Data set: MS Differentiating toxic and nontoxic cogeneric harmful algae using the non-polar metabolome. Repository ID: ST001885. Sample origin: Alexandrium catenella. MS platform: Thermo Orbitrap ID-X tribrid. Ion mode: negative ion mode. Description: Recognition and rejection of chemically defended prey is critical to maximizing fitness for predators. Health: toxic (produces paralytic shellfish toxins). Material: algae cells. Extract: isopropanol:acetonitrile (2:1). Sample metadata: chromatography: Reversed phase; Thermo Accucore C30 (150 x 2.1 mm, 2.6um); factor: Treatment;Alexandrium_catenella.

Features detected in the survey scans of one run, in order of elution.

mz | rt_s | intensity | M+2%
820.487 | 256 | 8.8e4 | -
834.541 | 256 | 7.2e4 | -
750.500 | 256 | 2.8e5 | -
828.621 | 256 | 1.3e5 | -
810.537 | 256 | 1.3e5 | -
609.484 | 256 | 1.2e5 | -
758.579 | 256 | 1.1e5 | -
933.517 | 256 | 1.0e5 | -
789.510 | 256 | 1.0e5 | -
563.540 | 256 | 8.6e4 | -
593.551 | 256 | 7.6e4 | -
1057.576 | 257 | 1.8e5 | -
911.520 | 257 | 1.7e5 | -
843.560 | 257 | 7.3e4 | -
1566.967 | 257 | 6.9e4 | -
383.353 | 257 | 2.0e5 | -
1153.971 | 257 | 1.8e5 | -
819.484 | 257 | 1.3e5 | -
762.489 | 257 | 1.0e5 | -
1241.725 | 257 | 1.0e5 | -
850.568 | 257 | 8.2e4 | -
451.002 | 257 | 7.8e4 | -
1041.545 | 257 | 7.5e4 | -
672.501 | 257 | 6.9e4 | -
1355.720 | 258 | 1.4e5 | -
849.513 | 258 | 1.0e5 | -
1121.333 | 258 | 1.0e5 | -
997.647 | 258 | 3.6e5 | 28
806.543 | 258 | 2.9e5 | 21
874.530 | 258 | 1.4e5 | -
204.989 | 258 | 1.0e5 | -
666.456 | 258 | 8.0e4 | -
356.998 | 258 | 7.1e4 | -
922.551 | 259 | 3.7e5 | -
844.535 | 259 | 1.6e5 | -
968.541 | 259 | 1.3e5 | -
681.542 | 259 | 1.3e5 | -
254.987 | 259 | 7.2e4 | -
663.495 | 260 | 2.2e5 | -
767.504 | 260 | 1.5e5 | -
866.600 | 260 | 1.3e5 | -
1356.724 | 260 | 1.2e5 | -
841.536 | 260 | 1.1e5 | -
212.911 | 260 | 8.2e4 | -
909.524 | 260 | 7.7e4 | -
664.516 | 260 | 7.6e4 | -
813.494 | 260 | 7.4e4 | -
326.988 | 260 | 7.2e4 | -
236.996 | 260 | 7.2e4 | -
770.551 | 260 | 7.1e4 | -
596.489 | 260 | 7.0e4 | -
793.468 | 260 | 1.9e5 | -
891.546 | 260 | 8.3e4 | -
401.005 | 260 | 7.1e4 | -
345.104 | 261 | 2.1e5 | -
699.516 | 261 | 2.1e5 | -
755.532 | 261 | 1.4e5 | -
951.637 | 261 | 8.5e4 | -
711.027 | 261 | 6.9e4 | -
521.470 | 261 | 1.8e5 | -
714.508 | 261 | 1.6e5 | -
633.485 | 262 | 2.3e5 | -
706.537 | 262 | 1.0e5 | -
745.483 | 262 | 8.7e4 | -
986.558 | 262 | 8.2e4 | -
1008.615 | 262 | 7.0e4 | -
869.500 | 262 | 4.0e5 | -
999.534 | 262 | 2.4e5 | -
725.532 | 262 | 2.3e5 | -
774.495 | 262 | 2.2e5 | -
933.539 | 262 | 2.2e5 | -
835.538 | 262 | 1.7e5 | -
525.454 | 262 | 1.3e5 | -
868.503 | 262 | 9.4e4 | -
660.521 | 262 | 9.1e4 | -
852.584 | 262 | 8.3e4 | -
916.583 | 263 | 3.8e5 | -
749.473 | 263 | 2.7e5 | -
1498.005 | 263 | 2.2e5 | 55
248.961 | 263 | 2.1e5 | -
483.454 | 263 | 1.4e5 | -
1525.008 | 263 | 8.9e4 | -
213.015 | 263 | 8.8e4 | -
1497.009 | 263 | 7.8e4 | -
777.512 | 263 | 6.9e4 | -
218.989 | 263 | 6.8e4 | -
564.463 | 263 | 2.5e5 | -
1290.986 | 263 | 1.3e5 | -
981.487 | 263 | 1.0e5 | -
849.535 | 263 | 9.9e4 | -
721.502 | 264 | 4.2e5 | -
743.532 | 264 | 1.7e5 | -
1347.958 | 264 | 1.4e5 | 69
987.524 | 264 | 8.2e4 | -
836.581 | 265 | 2.9e5 | -
1027.566 | 265 | 2.7e5 | -
915.545 | 265 | 1.6e5 | -
719.452 | 265 | 1.5e5 | -
734.499 | 265 | 1.2e5 | -
1355.000 | 265 | 1.1e5 | -
1167.987 | 265 | 1.0e5 | -
784.496 | 265 | 8.8e4 | -
341.145 | 265 | 7.6e4 | -
1012.501 | 265 | 6.9e4 | -
660.501 | 265 | 4.1e5 | 14
772.522 | 265 | 2.7e5 | -
876.551 | 265 | 2.7e5 | -
367.264 | 265 | 2.6e5 | -
1185.994 | 265 | 2.3e5 | -
746.488 | 265 | 1.7e5 | -
1168.991 | 265 | 1.5e5 | -
589.498 | 265 | 1.4e5 | -
659.505 | 265 | 1.3e5 | -
642.490 | 265 | 1.0e5 | -
1043.561 | 265 | 1.0e5 | -
1460.026 | 265 | 9.0e4 | -
770.480 | 265 | 8.9e4 | -
766.505 | 265 | 8.8e4 | -
713.492 | 265 | 8.7e4 | -
717.506 | 265 | 7.7e4 | -
859.502 | 265 | 7.5e4 | -
614.496 | 265 | 7.2e4 | -
499.020 | 265 | 7.0e4 | -
997.519 | 266 | 1.9e5 | -
676.492 | 266 | 1.7e5 | -
883.493 | 266 | 9.9e4 | -
683.032 | 266 | 7.5e4 | -
910.590 | 266 | 2.2e5 | -
731.522 | 266 | 9.5e4 | -
801.557 | 266 | 7.7e4 | -
1184.997 | 266 | 7.1e4 | -
815.506 | 267 | 3.6e5 | 13
636.277 | 267 | 1.9e5 | -
767.532 | 267 | 1.6e5 | -
774.479 | 267 | 7.6e4 | -
262.995 | 267 | 7.1e4 | -
621.484 | 267 | 7.0e4 | -
916.549 | 267 | 9.0e4 | -
230.986 | 267 | 8.6e4 | -
689.511 | 268 | 1.4e5 | -
837.529 | 268 | 2.3e5 | 32
1548.076 | 268 | 1.9e5 | 51
1213.984 | 268 | 1.9e5 | 36
728.514 | 268 | 1.4e5 | -
688.425 | 268 | 1.3e5 | -
762.529 | 268 | 1.0e5 | -
1193.667 | 268 | 8.9e4 | -
1007.611 | 268 | 8.8e4 | -
706.436 | 268 | 8.3e4 | -
788.508 | 268 | 7.2e4 | -
902.567 | 269 | 4.3e5 | 18
485.274 | 269 | 1.9e5 | -
1522.061 | 269 | 1.7e5 | 57
231.932 | 269 | 1.1e5 | -
170.833 | 269 | 1.1e5 | -
768.535 | 269 | 8.3e4 | -
168.836 | 269 | 7.9e4 | -
1080.634 | 270 | 3.5e5 | 22
819.530 | 270 | 3.2e5 | 30
863.545 | 270 | 2.3e5 | -
602.455 | 270 | 1.8e5 | 50
765.483 | 270 | 1.8e5 | -
666.404 | 270 | 1.7e5 | -
590.446 | 270 | 1.3e5 | -
987.524 | 270 | 1.3e5 | -
909.509 | 270 | 1.2e5 | -
505.352 | 270 | 1.8e5 | -
1001.639 | 270 | 1.8e5 | -
991.634 | 270 | 1.8e5 | -
523.359 | 270 | 1.8e5 | -
963.603 | 270 | 1.7e5 | -
1017.650 | 270 | 1.6e5 | -
963.586 | 270 | 1.6e5 | -
674.464 | 270 | 1.4e5 | -
923.554 | 270 | 1.3e5 | -
968.638 | 270 | 1.0e5 | -
1341.021 | 270 | 9.8e4 | -
967.634 | 270 | 9.0e4 | -
841.577 | 270 | 8.9e4 | -
649.614 | 270 | 8.5e4 | -
937.588 | 270 | 8.0e4 | -
1067.633 | 270 | 7.7e4 | -
479.352 | 270 | 7.5e4 | -
771.451 | 271 | 1.9e5 | -
159.975 | 271 | 1.3e5 | -
917.618 | 271 | 1.3e5 | -
941.561 | 271 | 1.2e5 | -
731.558 | 271 | 1.0e5 | -
621.429 | 271 | 9.6e4 | -
702.508 | 271 | 8.6e4 | -
1386.011 | 271 | 7.3e4 | -
999.535 | 271 | 7.2e4 | -
578.479 | 271 | 3.6e5 | -
1393.997 | 271 | 1.6e5 | -
840.582 | 271 | 9.7e4 | -
799.530 | 271 | 8.2e4 | -
963.549 | 271 | 7.4e4 | -
598.505 | 271 | 7.3e4 | -
293.176 | 272 | 3.6e5 | -
1027.566 | 272 | 2.9e5 | 21
631.458 | 272 | 2.6e5 | -
324.254 | 272 | 1.2e5 | -
843.561 | 272 | 9.2e4 | -
1243.934 | 272 | 9.1e4 | -
833.522 | 272 | 8.0e4 | -
992.584 | 272 | 7.3e4 | -
991.581 | 272 | 7.3e4 | -
1485.103 | 272 | 2.1e5 | 44
846.549 | 272 | 1.4e5 | -
795.563 | 272 | 1.2e5 | -
521.470 | 272 | 1.2e5 | -
1152.940 | 272 | 1.1e5 | -
862.597 | 272 | 1.1e5 | -
607.567 | 272 | 7.5e4 | -
1099.273 | 273 | 3.9e5 | -
1297.943 | 273 | 3.4e5 | 38
1270.953 | 273 | 2.4e5 | -
875.553 | 273 | 2.2e5 | -
634.466 | 273 | 1.3e5 | -
998.522 | 273 | 1.3e5 | -
1271.927 | 273 | 1.2e5 | -
1222.962 | 273 | 8.5e4 | -
978.640 | 273 | 7.6e4 | -
1008.601 | 273 | 7.6e4 | -
1083.505 | 273 | 6.8e4 | -
1296.946 | 273 | 1.0e5 | -
841.585 | 273 | 7.1e4 | -
845.546 | 274 | 2.4e5 | -
674.468 | 274 | 2.0e5 | -
815.514 | 274 | 1.2e5 | -
1027.655 | 274 | 1.0e5 | -
639.484 | 274 | 7.2e4 | -
1269.950 | 275 | 3.1e5 | -
659.480 | 275 | 2.6e5 | -
781.519 | 275 | 1.7e5 | -
1601.169 | 275 | 1.5e5 | 57
1323.942 | 275 | 1.4e5 | -
761.494 | 275 | 1.3e5 | -
173.436 | 275 | 1.1e5 | -
959.626 | 275 | 9.3e4 | -
977.637 | 275 | 7.7e4 | -
319.001 | 275 | 7.2e4 | -
1295.024 | 275 | 1.7e5 | 40
1026.553 | 275 | 1.3e5 | -
383.353 | 275 | 1.2e5 | -
790.560 | 275 | 1.1e5 | -
703.503 | 275 | 8.9e4 | -
868.577 | 275 | 8.7e4 | -
485.005 | 275 | 7.9e4 | -
691.496 | 275 | 7.9e4 | -
592.494 | 276 | 3.0e5 | -
965.493 | 276 | 2.0e5 | -
909.517 | 276 | 1.6e5 | -
683.477 | 276 | 1.2e5 | -
1025.550 | 276 | 1.0e5 | -
1502.086 | 276 | 2.5e5 | 43
576.499 | 276 | 1.4e5 | -
887.520 | 277 | 3.1e5 | -
981.524 | 277 | 9.1e4 | -
698.490 | 277 | 7.6e4 | -
1132.626 | 277 | 2.7e5 | 31
826.569 | 277 | 2.5e5 | -
807.483 | 277 | 1.9e5 | -
830.564 | 277 | 1.9e5 | -
790.532 | 277 | 1.8e5 | -
769.468 | 277 | 1.8e5 | -
690.493 | 277 | 1.3e5 | -
612.476 | 277 | 1.2e5 | -
1839.190 | 277 | 1.1e5 | 83
231.932 | 277 | 9.6e4 | -
368.999 | 277 | 7.8e4 | -
495.029 | 277 | 7.5e4 | -
798.610 | 278 | 2.3e5 | -
783.520 | 278 | 1.1e5 | -
736.483 | 278 | 9.4e4 | -
435.007 | 278 | 9.3e4 | -
867.545 | 278 | 1.6e5 | -
789.529 | 278 | 9.6e4 | -
1200.614 | 278 | 8.0e4 | -
365.024 | 278 | 7.0e4 | -
759.521 | 278 | 6.9e4 | -
727.496 | 279 | 1.8e5 | -
605.494 | 279 | 1.0e5 | -
1135.350 | 279 | 8.5e4 | -
803.528 | 280 | 1.6e5 | -
852.584 | 280 | 1.0e5 | -
849.574 | 280 | 1.7e5 | -
604.521 | 280 | 1.6e5 | -
1094.650 | 280 | 1.4e5 | -
969.524 | 280 | 7.4e4 | -
676.513 | 281 | 1.8e5 | -
497.025 | 281 | 9.4e4 | -
1714.168 | 281 | 7.7e4 | 96
675.046 | 281 | 7.3e4 | -
1182.003 | 281 | 7.0e4 | -
513.020 | 281 | 6.9e4 | -
844.534 | 281 | 8.0e4 | -
1656.163 | 282 | 2.6e5 | 49
1347.054 | 282 | 1.8e5 | 44
731.521 | 282 | 1.4e5 | -
748.514 | 282 | 1.3e5 | -
798.512 | 282 | 1.2e5 | -
1095.653 | 282 | 1.2e5 | -
850.577 | 282 | 9.7e4 | -
523.002 | 282 | 9.6e4 | -
1242.016 | 282 | 3.8e5 | 34
760.504 | 282 | 2.9e5 | -
703.527 | 282 | 2.5e5 | -
580.494 | 282 | 1.9e5 | -
780.521 | 282 | 1.6e5 | -
784.496 | 282 | 1.5e5 | -
173.435 | 282 | 1.4e5 | -
1213.028 | 282 | 1.4e5 | -
1184.018 | 282 | 1.4e5 | -
717.568 | 282 | 1.2e5 | -
1320.031 | 282 | 1.2e5 | 45
1170.003 | 282 | 1.1e5 | 43
635.500 | 282 | 9.5e4 | -
738.418 | 282 | 8.7e4 | -
702.512 | 282 | 8.5e4 | -
748.446 | 282 | 8.1e4 | -
720.451 | 282 | 7.9e4 | -
643.846 | 282 | 7.3e4 | -
653.246 | 282 | 7.2e4 | -
449.007 | 282 | 7.2e4 | -
594.510 | 282 | 7.0e4 | -
733.029 | 282 | 7.0e4 | -
643.039 | 282 | 6.8e4 | -
1817.548 | 283 | 1.0e5 | 77
628.511 | 283 | 1.0e5 | -
811.519 | 283 | 8.2e4 | -
1168.952 | 283 | 8.2e4 | -
951.513 | 283 | 8.1e4 | -
1074.621 | 283 | 2.0e5 | 33
656.506 | 283 | 1.3e5 | -
673.520 | 283 | 1.3e5 | -
896.699 | 283 | 9.7e4 | -
600.453 | 284 | 3.2e5 | -
630.507 | 284 | 1.2e5 | -
667.517 | 284 | 1.2e5 | -
746.541 | 284 | 1.1e5 | -
1373.070 | 284 | 9.3e4 | -
669.436 | 284 | 1.8e5 | -
1097.880 | 284 | 1.6e5 | -
901.608 | 284 | 1.3e5 | -
651.026 | 284 | 8.8e4 | -
531.027 | 284 | 8.4e4 | -
461.023 | 284 | 7.7e4 | -
339.007 | 284 | 7.7e4 | -
649.447 | 284 | 6.8e4 | -
837.535 | 285 | 1.2e5 | -
1100.993 | 285 | 1.0e5 | -
173.436 | 285 | 9.0e4 | -
370.994 | 285 | 8.4e4 | -
1016.569 | 285 | 7.9e4 | -
382.995 | 285 | 7.8e4 | -
445.012 | 285 | 7.6e4 | -
742.504 | 285 | 7.2e4 | -
937.611 | 285 | 6.9e4 | -
927.624 | 286 | 1.4e5 | -
514.460 | 286 | 2.7e5 | -
341.004 | 286 | 1.7e5 | -
939.911 | 286 | 1.7e5 | -
351.008 | 286 | 1.1e5 | -
878.567 | 286 | 1.0e5 | -
209.004 | 286 | 1.0e5 | -
867.545 | 286 | 9.4e4 | -
319.002 | 286 | 9.1e4 | -
533.043 | 286 | 8.6e4 | -
699.476 | 286 | 8.2e4 | -
745.647 | 286 | 7.9e4 | -
1402.413 | 287 | 7.3e4 | -
753.512 | 287 | 3.1e5 | 13
676.484 | 287 | 1.7e5 | -
1161.976 | 287 | 1.2e5 | -
1205.776 | 287 | 1.0e5 | -
709.505 | 287 | 8.3e4 | -
320.998 | 287 | 8.2e4 | -
247.000 | 287 | 7.2e4 | -
963.627 | 288 | 3.6e5 | 19
975.955 | 288 | 2.6e5 | -
815.604 | 288 | 2.4e5 | -
259.002 | 288 | 1.5e5 | -
627.465 | 288 | 1.4e5 | -
924.658 | 288 | 1.4e5 | -
391.001 | 288 | 1.2e5 | -
241.011 | 288 | 1.1e5 | -
752.515 | 288 | 8.0e4 | -
433.048 | 288 | 7.9e4 | -
633.035 | 288 | 7.9e4 | -
559.020 | 288 | 7.1e4 | -
917.544 | 288 | 3.9e5 | 15
835.538 | 288 | 2.6e5 | -
1078.682 | 288 | 1.6e5 | 31
218.989 | 288 | 1.1e5 | -
820.317 | 288 | 1.0e5 | -
194.989 | 288 | 9.9e4 | -
745.468 | 288 | 8.5e4 | -
213.015 | 288 | 7.8e4 | -
529.031 | 288 | 7.5e4 | -
